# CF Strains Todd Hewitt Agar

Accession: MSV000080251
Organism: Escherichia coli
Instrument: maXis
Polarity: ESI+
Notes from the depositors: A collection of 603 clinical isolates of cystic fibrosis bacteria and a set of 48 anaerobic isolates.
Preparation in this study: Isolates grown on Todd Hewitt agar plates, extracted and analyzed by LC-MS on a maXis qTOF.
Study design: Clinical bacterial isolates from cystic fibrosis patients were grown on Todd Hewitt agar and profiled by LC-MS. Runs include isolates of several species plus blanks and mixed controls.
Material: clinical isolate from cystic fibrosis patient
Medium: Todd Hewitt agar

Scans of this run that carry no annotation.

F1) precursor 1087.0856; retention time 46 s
DOMINANT (over 60%): 922.0089
MINOR (5 to 25%): 166.0837,735.7020,923.0083,923.1663,923.9903,924.1489
TRACE (up to 5%): 268.1049,325.1438,599.2152,921.8489,960.0985

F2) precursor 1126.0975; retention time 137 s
DOMINANT (over 60%): 188.0702,205.0965
MAJOR (25 to 60%): 922.0065
MINOR (5 to 25%): 106.0656,136.1513,146.0582,154.1014,174.1740,189.0701,190.0819,196.1009,206.0963,227.0728,228.0834,270.1857,314.2711,421.7576,437.0482,465.2162,542.3370,557.2433,648.6489,666.3415,808.0893,923.0190,923.1219,935.1136,950.3788

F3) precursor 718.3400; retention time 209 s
DOMINANT (over 60%): 718.3420
MINOR (5 to 25%): 110.0705,183.1438,185.0847,229.1534,244.1279,260.1230,290.1306,341.1808,425.7477,433.2582,457.1494,473.2183,485.2523,490.7607,549.2250,550.2296,576.3499,586.2036,597.3165,597.8176,646.8056,647.3032,660.8036,661.3152,661.8163,715.4117,716.3650

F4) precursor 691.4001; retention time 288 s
DOMINANT (over 60%): 344.1806,583.3228
MAJOR (25 to 60%): 87.0565,227.0999,345.1832,472.2896,474.7851,524.3171,584.3251
MINOR (5 to 25%): 199.1066,223.1506,226.1200,292.1687,303.1745,326.2021,344.2537,355.1606,380.2241,397.2586,421.2701,424.7438,424.8087,455.2637,463.7380,474.2749,524.8237,566.2971,682.3931

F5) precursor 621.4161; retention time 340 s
DOMINANT (over 60%): 621.4173
MINOR (5 to 25%): 149.0138,202.1178,208.9633,260.0166,261.1654,278.9677,281.1500,286.9394,288.9938,294.7845,324.0554,340.6745,342.0004,386.0495,413.9721,414.0125,424.4568,430.4492,435.2219,439.4832,454.0209,469.4066,484.9217,495.7371,526.9943,532.9666,603.1310

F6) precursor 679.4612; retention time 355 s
DOMINANT (over 60%): 679.4601
MINOR (5 to 25%): 117.0928,123.0831,133.0242,136.9459,169.0234,173.1158,185.0238,221.9409,258.1179,294.9962,340.0401,356.9390,379.9726,384.0912,399.1697,401.0187,401.2019,401.2776,404.0699,460.2263,494.9053,523.1725,527.1085,560.1994,562.8798,588.0095,677.7518

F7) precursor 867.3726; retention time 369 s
DOMINANT (over 60%): 453.1684
MAJOR (25 to 60%): 454.1710
MINOR (5 to 25%): 455.1709
TRACE (up to 5%): 51.0105,374.9173,422.3576,438.1944,456.1662,775.0601

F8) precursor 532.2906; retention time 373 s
DOMINANT (over 60%): 437.1953
MAJOR (25 to 60%): 438.1992,439.1934
MINOR (5 to 25%): 100.0842,103.0532,112.0775,115.0346,117.1099,118.0843,119.0843,131.0027,166.9748,175.1118,241.1449,250.1049,292.0329,292.9916,299.0145,319.0111,320.0381,350.1284,351.9795,353.9964,360.0627,373.7859,375.2362,405.1652,429.2700

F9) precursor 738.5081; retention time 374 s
DOMINANT (over 60%): 738.5096
MAJOR (25 to 60%): 475.4082
MINOR (5 to 25%): 118.0931,143.1135,176.0392,247.1056,258.0202,261.1623,273.0889,298.2111,311.0096,343.2811,363.0190,400.2907,423.2414,437.1943,438.2215,439.2000,458.1136,480.4451,509.2302,545.0308,573.1896,575.9820,644.0254,650.3115,653.0671,676.4433

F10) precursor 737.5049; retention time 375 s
DOMINANT (over 60%): 737.5022
MINOR (5 to 25%): 117.0908,167.0187,186.1152,247.0963,272.1502,277.1380,311.2516,336.0344,360.1563,373.7749,377.9797,390.0126,439.2084,459.1013,476.8398,482.7399,484.8825,518.2825,529.0136,529.9696,551.0295,553.7909,591.0506,641.9336,650.9860,733.5426,734.5444

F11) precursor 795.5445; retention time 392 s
DOMINANT (over 60%): 795.5483
MAJOR (25 to 60%): 325.2682
MINOR (5 to 25%): 201.1296,233.1763,317.9362,321.0773,326.2739,328.2267,341.0779,445.2168,473.7273,478.1552,482.7086,488.0957,489.2778,511.2681,530.7241,535.2447,565.2540,578.1874,592.0505,602.2421,620.1406,647.1416,676.4578,697.1293,702.1140,739.0219

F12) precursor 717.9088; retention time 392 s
DOMINANT (over 60%): 325.2729
MINOR (5 to 25%): 127.0915,143.8896,166.0846,246.1343,248.3035,283.9064,295.2793,326.2416,326.2752,327.2657,425.3045,449.2760,461.7111,462.2153,466.2928,467.2909,488.2712,489.2816,496.2545,513.7569,555.0117,562.1248,566.1807,577.5328,579.5410,627.2404,715.3976

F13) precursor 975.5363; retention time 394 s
DOMINANT (over 60%): 510.2555
MAJOR (25 to 60%): 511.2560
MINOR (5 to 25%): 149.0159,164.0127,167.9728,278.1575,319.3873,326.2916,341.2428,372.0350,413.7731,443.2243,445.2397,466.3029,467.2847,488.2638,510.5353,578.1822,578.3208,606.2290,715.3864,742.1535,790.1343,831.1200,849.4387,884.7050,971.5330,975.5301

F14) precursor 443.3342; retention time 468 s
DOMINANT (over 60%): 443.3357
MINOR (5 to 25%): 103.0936,128.1021,175.0357,180.9258,184.8616,185.9986,194.1157,198.8639,216.1216,233.1219,243.0970,282.9462,283.1000,283.2606,284.2686,304.8802,310.8973,315.0225,322.1472,323.9802,326.0015,327.1942,330.9446,340.3167,343.1889,369.3412,441.2520

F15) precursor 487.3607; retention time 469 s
DOMINANT (over 60%): 487.3590
MINOR (5 to 25%): 131.0508,136.0078,149.0722,149.1329,168.0377,199.1249,209.0469,258.9633,277.8700,283.1337,296.8191,309.1999,336.0783,340.3190,343.2216,353.2046,354.2065,391.1521,419.2025,446.3490,478.5692
TRACE (up to 5%): 187.9123

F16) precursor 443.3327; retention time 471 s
DOMINANT (over 60%): 443.3347
MINOR (5 to 25%): 100.0286,109.1029,134.0212,157.0821,161.0333,172.0295,193.9828,208.7594,251.0650,267.0939,276.8336,284.2653,300.2847,316.1951,326.0016,326.0734,339.3624,341.3275,348.9321,404.2099,420.1023,440.4107,441.3200
TRACE (up to 5%): 313.9438,342.3204

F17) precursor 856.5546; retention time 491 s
DOMINANT (over 60%): 523.4742
MAJOR (25 to 60%): 162.0741,524.4689
MINOR (5 to 25%): 84.0432,111.1158,123.1140,163.0806,274.9943,299.2645,304.9359,323.1150,334.0912,359.0190,379.1322,446.9705,467.2127,475.8807,508.3423,523.5642,524.2735,525.4890,525.5533,583.9049,724.0381,728.8120,818.5159,853.5956,856.5629

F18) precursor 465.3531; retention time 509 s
DOMINANT (over 60%): 465.3536
MINOR (5 to 25%): 81.0701,87.1010,95.0829,132.1016,136.0051,144.0852,152.0525,161.1339,162.0538,165.0179,166.9824,242.2202,277.2235,295.1050,311.2971,326.2774,353.2299,354.2319,368.3524,373.2593,378.2109,380.9569,389.1800,389.3682,403.1028,420.2971,463.3441

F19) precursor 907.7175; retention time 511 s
DOMINANT (over 60%): 465.3558
MAJOR (25 to 60%): 466.3556
MINOR (5 to 25%): 140.0643,148.1946,162.0779,184.9479,237.9451,243.9933,344.9659,353.2637,354.2658,407.0458,408.2361,460.8871,465.2511,467.3614,505.9511,519.2556,519.3640,544.7192,570.8401,577.5131,607.5470,640.9207,655.1508,696.4473,710.9331,790.0904

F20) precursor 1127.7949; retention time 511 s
DOMINANT (over 60%): 465.3534
MAJOR (25 to 60%): 466.3578
MINOR (5 to 25%): 234.0149,239.1640,325.2765,379.0273,395.0692,413.2561,417.7256,441.2641,448.2949,465.4356,467.3647,467.4313,480.3138,520.2523,563.4879,577.5520,578.5175,584.7356,635.7274,663.2661,685.4322,779.4705,791.4376,894.8041,913.0690,913.5496

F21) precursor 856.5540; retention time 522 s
DOMINANT (over 60%): 523.4699
MAJOR (25 to 60%): 162.0755,524.4781
MINOR (5 to 25%): 83.0837,123.1184,134.0235,162.0515,163.0792,175.1725,185.1347,205.1190,299.2525,307.8483,314.2784,334.0890,354.0790,367.1516,371.7942,469.9839,471.2734,475.3734,522.6349,525.4772,574.1465,685.4456,719.2266,746.5645,856.5433

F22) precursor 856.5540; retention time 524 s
DOMINANT (over 60%): 523.4702
MAJOR (25 to 60%): 162.0763,299.2526
MINOR (5 to 25%): 112.1281,125.1338,163.0825,164.0925,176.0392,211.2079,267.7895,316.0783,324.8109,425.7725,456.9993,523.5576,524.4802,524.5298,525.4838,537.4828,591.0212,677.3015,678.3159,712.1161,852.4963,853.3033,853.5494,853.6982,856.5493

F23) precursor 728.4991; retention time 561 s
DOMINANT (over 60%): 685.4324
MAJOR (25 to 60%): 686.4385,687.4409
MINOR (5 to 25%): 117.0877,157.1045,186.1232,187.1280,199.1275,261.1621,265.1609,273.1891,274.2101,307.1196,343.7893,349.2587,361.9099,393.7390,514.8573,585.4869,588.9690,600.7848,624.7884,633.5844,683.1705,687.9592,688.4546,725.4667,728.4948

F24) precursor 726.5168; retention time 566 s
DOMINANT (over 60%): 685.4359
MAJOR (25 to 60%): 686.4362
MINOR (5 to 25%): 118.9696,146.1135,175.1295,186.1205,215.1462,233.1835,234.2401,243.0070,244.1611,287.1750,291.2216,373.2443,419.7719,429.2702,493.1906,586.5015,603.3845,641.4444,664.4525,684.7040,685.2087,685.5392,686.5205,686.5578,687.4363,717.8246

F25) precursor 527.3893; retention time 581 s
DOMINANT (over 60%): 527.3904
MINOR (5 to 25%): 184.0706,184.8860,204.0557,205.1220,240.2416,240.2663,267.1233,271.1313,272.1437,281.1235,333.1799,367.2661,373.1538,382.3286,426.9673,461.1653,466.3753,466.8219,485.2766,511.4084,513.4919,514.4700,524.4285,525.2856,525.3830,525.4143,525.8407

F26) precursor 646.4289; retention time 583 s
DOMINANT (over 60%): 646.4279
MAJOR (25 to 60%): 644.4189
MINOR (5 to 25%): 109.1091,140.0622,148.0327,182.0775,188.0812,189.1651,216.1357,241.1391,242.2826,258.2183,268.8170,278.1781,280.1524,282.1611,318.1707,318.8767,396.2719,472.2754,474.3192,474.4076,475.2914,508.3963,584.3837,585.4080,586.4091,590.4129

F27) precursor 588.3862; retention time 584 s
DOMINANT (over 60%): 588.3794
MAJOR (25 to 60%): 459.3314,586.4731
MINOR (5 to 25%): 145.1181,157.1277,191.0509,200.0882,213.1017,244.1055,263.1612,283.2675,295.1842,318.8590,337.1213,353.2194,365.1053,381.0081,424.2932,445.2827,452.8402,460.3161,463.0028,526.9901,527.2958,540.3120,546.9958,565.3968,569.9675

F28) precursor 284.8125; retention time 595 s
DOMINANT (over 60%): 175.0609,186.0532
MAJOR (25 to 60%): 146.0586,147.0683,176.0692,188.0736
MINOR (5 to 25%): 47.9609,95.0888,133.0447,134.9570,135.1025,152.0575,153.0470,159.0689,163.1185,169.0335,170.0923,171.0737,172.0736,174.0559,187.0594,187.1306,189.0780,198.0917,200.0694,200.1863,201.0733,202.8729

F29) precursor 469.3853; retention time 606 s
DOMINANT (over 60%): 469.3837
MINOR (5 to 25%): 158.9563,169.9603,172.1156,176.0656,177.1594,178.1636,198.9621,198.9930,253.8731,283.2741,293.1486,294.0786,302.9535,331.1907,335.2732,337.0811,385.1323,427.2548,441.9164,446.3068,447.3237,465.2126,466.5341,467.1935,467.3661,467.5437
TRACE (up to 5%): 424.1335

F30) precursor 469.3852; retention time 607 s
DOMINANT (over 60%): 469.3864
MINOR (5 to 25%): 86.0948,209.1847,243.9532,304.1725,371.1676,416.3903,417.9169,421.3416,426.3470,429.1921,433.4073,441.8744,467.1953,467.3887
TRACE (up to 5%): 184.8885,240.7501,254.2405,261.0819,311.0866,379.9570,397.3963,412.4123,444.9344,445.8657,466.4566,466.5468

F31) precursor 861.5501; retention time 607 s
DOMINANT (over 60%): 415.1738,471.2353,527.2996
MAJOR (25 to 60%): 528.3082,563.2263,581.2330,619.2923,731.4106
MINOR (5 to 25%): 116.8391,177.1090,231.1894,282.7990,294.1432,300.0779,416.1692,416.8285,472.2356,509.8448,529.3127,558.0371,637.2951,637.3680,675.3481,697.0618,732.4134,789.4933,858.5201,861.5510

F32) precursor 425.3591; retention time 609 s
DOMINANT (over 60%): 425.3579
MINOR (5 to 25%): 70.8873,107.9657,171.0113,177.0824,185.8845,195.1138,242.2791,267.1163,267.1618,301.2048,314.3133,373.2288,373.3286,376.1841,385.2566,405.1811
TRACE (up to 5%): 363.1966,409.2810,422.8483

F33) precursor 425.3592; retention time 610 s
DOMINANT (over 60%): 425.3567
MINOR (5 to 25%): 85.1016,149.0259,184.8886,190.0491,194.1212,199.1415,200.8677,226.2110,239.1161,244.8389,309.1996,338.3376,347.0148,365.2418,371.1620,423.2453
TRACE (up to 5%): 157.9878,255.0685,382.3050

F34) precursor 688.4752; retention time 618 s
DOMINANT (over 60%): 688.4783
MAJOR (25 to 60%): 120.9655,164.0071,308.1492,516.3352,545.4471,685.4400,686.4582
MINOR (5 to 25%): 162.8851,181.1398,217.1404,239.2309,244.1289,246.1533,251.0523,262.1453,264.9709,389.2864,523.4856,546.4672,551.5132,553.3276,576.3563,601.0969,628.4570,629.4520,643.4374,668.9464

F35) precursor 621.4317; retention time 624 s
DOMINANT (over 60%): 619.3670,621.4339
MINOR (5 to 25%): 80.9468,90.9725,132.0996,175.1436,190.8997,226.8724,236.1274,251.1501,311.2971,323.9481,332.1283,338.9852,343.1448,383.0907,399.1301,419.3542,456.1202,495.2902,496.2862,499.3911,506.5511,511.2464,511.2823,573.3548,597.4083,618.2024

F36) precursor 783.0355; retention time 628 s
DOMINANT (over 60%): 87.0442,200.1223,203.1277,229.1401,319.2131
MAJOR (25 to 60%): 88.0500,116.0777,117.0887,145.0887,206.1483,235.1602,258.1635,261.1694,273.1909,287.1839,314.2223,360.2143,409.7726,446.9751,633.1549,698.5118
MINOR (5 to 25%): 87.0622,101.0972,144.9315,209.9072,230.1420,526.1510,780.7323

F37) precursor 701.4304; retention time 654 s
DOMINANT (over 60%): 701.4313
MINOR (5 to 25%): 77.9789,87.0475,175.9604,176.0643,202.8933,226.9543,247.0341,247.8378,318.1286,345.1996,352.8015,363.0082,372.1591,429.7821,493.0594,523.3371,551.1237,560.5298,573.4713,582.8735,586.7050,589.4030,599.5102,632.5604,658.9897,687.6322,699.4764

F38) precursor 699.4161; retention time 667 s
DOMINANT (over 60%): 699.4149
MINOR (5 to 25%): 87.0475,109.1009,115.0733,117.0930,187.0713,202.9556,210.0485,226.9514,231.0720,231.1955,233.1982,254.8944,260.8254,293.1728,299.1563,385.9135,418.2672,439.1673,470.1528,489.3407,502.3147,505.1568,565.5728,604.5486,623.3792,643.4866,647.5777

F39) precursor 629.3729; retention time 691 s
DOMINANT (over 60%): 629.3708
MINOR (5 to 25%): 90.9745,102.1312,107.9639,135.0035,144.0474,158.9640,162.0524,172.9827,176.0632,177.1145,203.1226,216.9185,226.9579,227.2051,264.2687,278.9481,287.9914,314.9981,342.9868,350.2743,359.2228,450.9979,496.9335,506.4084,563.5552,590.1959,607.3181

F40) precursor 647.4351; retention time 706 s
DOMINANT (over 60%): 608.4225
MAJOR (25 to 60%): 609.4202,647.4348
MINOR (5 to 25%): 176.0659,193.9832,203.1313,209.1133,216.9126,216.9645,226.9626,281.1873,291.2156,298.0262,312.0663,327.8820,345.2366,345.7317,365.9572,422.2408,466.9601,514.9738,534.9521,578.5021,582.3890,588.5749,644.6068,645.3894,645.4790

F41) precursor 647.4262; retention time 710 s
DOMINANT (over 60%): 608.4202
MAJOR (25 to 60%): 609.4225,647.4312
MINOR (5 to 25%): 149.9882,158.1225,175.0327,176.0681,200.9547,216.9227,218.0837,225.1475,242.8961,268.8180,282.2739,286.9187,315.0042,352.9683,361.7732,413.2112,416.1380,461.4460,566.1708,568.4531,577.9576,608.2952,609.9462,628.4648,645.4933

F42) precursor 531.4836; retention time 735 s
DOMINANT (over 60%): 531.4833
MINOR (5 to 25%): 90.9764,120.9832,135.0044,158.9653,176.0706,186.9022,200.9915,210.0507,228.9578,264.2163,281.0463,286.8145,320.8743,324.8929,326.9026,350.3180,354.0262,358.3106,359.2006,427.3033,487.3141,491.0073,496.4492,515.3621,529.3932,529.4501,529.4882

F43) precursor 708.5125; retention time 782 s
DOMINANT (over 60%): 551.3295,607.3918,663.4524
MAJOR (25 to 60%): 495.2648,496.2681,552.3342,608.3942,664.4542
MINOR (5 to 25%): 439.2004,497.2753,553.3289,609.3961,665.4613
TRACE (up to 5%): 162.0498,255.2274,290.0662,440.2093,495.3525,606.9778,607.4985,608.4694,610.4045,611.7093,649.8451,663.5303,664.6807,705.4527,708.5125

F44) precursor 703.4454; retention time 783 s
DOMINANT (over 60%): 607.3868
MAJOR (25 to 60%): 226.9515,495.2661,551.3305,663.4561,701.4059
MINOR (5 to 25%): 158.9691,200.9467,226.1214,227.9576,255.9774,264.8569,294.8767,294.9348,362.9282,397.2458,412.8970,439.1907,443.2964,460.1667,463.4690,464.7666,496.2862,515.1463,607.4889,633.4346,641.4147,669.4214

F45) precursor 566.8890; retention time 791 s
DOMINANT (over 60%): 226.9496
MAJOR (25 to 60%): 158.9644
MINOR (5 to 25%): 59.9617,73.8792,90.9745,159.1340,161.0234,162.0492,164.0368,184.9006,206.9827,216.9215,226.0560,227.9601,242.9177,244.9762,267.2730,282.2783,284.2902,309.3330,321.9373,327.3350,346.7878,362.9249,382.8462,384.8364,527.4380,564.3759

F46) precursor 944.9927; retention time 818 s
DOMINANT (over 60%): 489.4189,944.9874
MAJOR (25 to 60%): 119.0260,124.0399,124.1063,224.8824,250.9483,276.9227,300.9118,316.9624,402.9117,429.0396,516.9614,576.9075,698.4847,704.0438,717.7769,724.0699,724.9634,725.3007,729.8102,735.8374,744.7348,769.6782,774.6332,777.4742,862.6779,898.7992
